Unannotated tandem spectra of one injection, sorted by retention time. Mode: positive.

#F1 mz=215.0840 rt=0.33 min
56.0485  4 / 69.0488  4 / 84.0844  7 / 96.0544  59 / 96.0626  12 / 96.0841  6 / 114.0666  100 / 156.9573  8 / 200.1353  6

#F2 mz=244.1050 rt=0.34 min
68.0522  5 / 69.0465  6 / 72.0464  4 / 74.0700  11 / 84.0878  10 / 84.9603  7 / 86.0596  7 / 93.0419  6 / 94.0700  5 / 96.0553  51 / 97.0568  7 / 97.0624  7 / 102.0560  7 / 102.0604  7 / 108.0560  13 / 109.0422  5 / 109.0659  50 / 110.0726  100 / 110.9549  6 / 110.9681  5 / 114.0584  13 / 114.0662  52 / 126.0662  67 / 130.0603  6 / 140.9682  10 / 140.9763  17 / 143.9479  9 / 157.0700  9 / 184.9649  7 / 185.9093  4 / 197.1405  5 / 211.1000  5 / 227.1565  7

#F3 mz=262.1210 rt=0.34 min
96.0565  33 / 114.0666  100 / 215.1147  31

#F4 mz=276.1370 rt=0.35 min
83.0553  4 / 100.0783  5 / 110.0711  50 / 111.0782  9 / 118.0499  8 / 128.0830  100 / 160.0730  8 / 229.1231  7 / 229.1344  19

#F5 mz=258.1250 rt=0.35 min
84.9595  100 / 84.9678  19 / 110.0722  23 / 112.0842  4 / 112.0911  5 / 118.0514  6 / 120.0667  4 / 123.0808  27 / 124.0837  11 / 124.0911  6 / 124.9419  70 / 125.9376  4 / 128.0839  29 / 140.0816  35 / 153.0322  4 / 154.9559  25 / 155.9545  7 / 157.0667  7 / 170.9456  6 / 198.9428  35 / 199.9444  8

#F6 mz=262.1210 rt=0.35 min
96.0561  27 / 97.0628  4 / 114.0668  100 / 215.1149  30

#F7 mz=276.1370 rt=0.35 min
76.0501  6 / 110.0705  44 / 110.0803  7 / 111.0764  5 / 112.0900  5 / 118.0519  9 / 128.0823  100 / 160.0712  8 / 212.1024  4 / 229.1293  27 / 229.1384  7

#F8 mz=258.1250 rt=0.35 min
82.0632  5 / 84.9604  100 / 110.0719  23 / 112.0896  7 / 122.0676  5 / 122.0742  10 / 123.0749  5 / 123.0812  12 / 124.0900  6 / 124.9392  33 / 124.9500  8 / 125.9490  5 / 128.0818  21 / 140.0827  29 / 154.9472  9 / 154.9573  13 / 157.0772  5 / 198.9410  25 / 199.9436  4

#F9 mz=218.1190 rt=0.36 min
69.0474  13 / 73.0297  100 / 82.0149  6 / 82.9803  5 / 85.0832  8 / 86.0944  5 / 96.0594  6 / 97.0245  5 / 98.0212  15 / 98.0583  13 / 99.1031  6 / 103.0095  7 / 103.0374  7 / 104.1065  8 / 105.0659  6 / 108.9630  66 / 109.0702  7 / 110.0709  8 / 111.0125  5 / 115.9498  6 / 118.9309  12 / 121.1047  10 / 122.0043  14 / 123.0257  6 / 123.0942  7 / 135.0802  6 / 135.8514  5 / 138.9620  5 / 138.9752  29 / 139.1061  6 / 142.0526  92 / 154.9658  5 / 159.0806  8 / 171.9307  7 / 182.0802  6 / 183.9365  6

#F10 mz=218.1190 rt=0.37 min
73.0298  100 / 82.0097  7 / 84.0811  21 / 84.9580  11 / 87.0453  6 / 88.0416  11 / 94.0159  15 / 98.0252  10 / 99.9934  10 / 101.0491  6 / 107.0206  6 / 108.9611  60 / 108.9694  14 / 109.9950  11 / 110.0728  9 / 110.9976  16 / 111.0040  7 / 113.0381  8 / 114.0562  15 / 114.9733  6 / 126.0081  13 / 130.9595  7 / 137.9009  8 / 138.9755  45 / 142.0456  11 / 142.0536  46 / 143.9807  6 / 149.0702  11 / 153.9529  10 / 154.9736  13 / 159.0800  7 / 164.0043  8 / 170.9892  7 / 179.9231  7 / 200.9450  8 / 201.0292  6

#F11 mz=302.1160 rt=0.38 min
72.0438  7 / 76.0520  30 / 80.0498  24 / 109.9882  5 / 118.0491  53 / 120.0653  5 / 126.0558  92 / 127.0177  14 / 159.0892  11 / 160.0719  100 / 171.0069  7 / 171.0158  5 / 177.0987  56

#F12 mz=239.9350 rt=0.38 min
82.0148  8 / 84.9594  14 / 87.0585  11 / 96.0652  10 / 100.9643  6 / 102.0554  5 / 108.9635  7 / 109.9947  18 / 118.0499  5 / 122.0406  8 / 122.0698  9 / 123.0744  12 / 124.0124  17 / 124.9388  7 / 125.0468  11 / 125.9390  6 / 126.0640  9 / 126.9248  5 / 127.0179  7 / 127.0242  12 / 136.0797  7 / 137.0576  6 / 140.0812  100 / 140.0909  74 / 154.0914  9 / 154.1323  6 / 156.9670  6 / 159.0278  6 / 161.9535  6 / 165.0659  7 / 171.0042  10 / 195.9510  10 / 196.0565  6 / 196.1063  7 / 200.0745  15 / 224.0971  6

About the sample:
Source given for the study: cover crops
Preparation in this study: Root exudates analyzed by UPLC coupled to Xevo G2-XS Q-TOF mass spectrometer in fast DDA mode.
This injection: material: root exudate
Title: CoverCrop RootExudates LCMS/MS DDA
